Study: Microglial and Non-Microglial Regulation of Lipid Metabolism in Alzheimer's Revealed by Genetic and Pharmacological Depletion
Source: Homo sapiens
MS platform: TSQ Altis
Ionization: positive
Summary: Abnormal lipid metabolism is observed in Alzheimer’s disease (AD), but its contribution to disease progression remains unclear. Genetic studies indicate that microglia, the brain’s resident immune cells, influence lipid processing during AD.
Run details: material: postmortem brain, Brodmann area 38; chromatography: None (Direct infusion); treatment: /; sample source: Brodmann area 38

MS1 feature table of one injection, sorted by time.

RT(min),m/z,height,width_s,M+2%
0.94,996.8,2.6e5,28,-
0.94,666.0,2.5e5,257,-
0.94,865.0,2.4e5,253,-
0.94,878.2,2.3e5,252,-
0.94,998.4,2.2e5,278,-
0.94,856.1,2.2e5,6,-
0.94,558.0,2.1e5,13,-
0.95,984.6,2.7e5,18,-
0.95,975.0,2.7e5,266,-
0.95,917.4,2.4e5,263,-
0.95,553.8,2.0e5,13,-
0.95,510.2,1.7e5,45,-
0.97,918.4,2.8e5,281,-
0.97,579.0,2.8e5,23,-
0.97,643.6,2.7e5,266,-
0.97,874.4,2.6e5,250,-
0.97,507.1,2.6e5,21,-
0.97,596.9,2.6e5,12,-
0.97,538.2,2.5e5,12,-
0.97,889.6,2.4e5,281,-
0.97,569.0,2.3e5,11,-
0.97,907.4,2.3e5,9,-
0.97,967.2,2.3e5,6,-
0.97,513.2,2.1e5,29,-
0.97,963.1,1.7e5,253,-
0.97,621.8,1.6e5,252,-
0.99,990.4,2.7e5,247,-
0.99,901.1,2.7e5,257,-
0.99,969.8,2.4e5,245,-
0.99,926.3,2.4e5,257,-
0.99,936.3,2.3e5,255,-
0.99,555.3,2.3e5,32,-
0.99,534.1,2.1e5,10,-
0.99,522.1,1.7e5,17,-
1.00,690.1,2.8e5,276,-
1.00,974.4,2.6e5,267,-
1.00,896.1,2.6e5,245,-
5.02,997.7,2.7e5,267,-
5.02,618.6,2.7e5,253,-
5.02,924.1,2.6e5,287,-
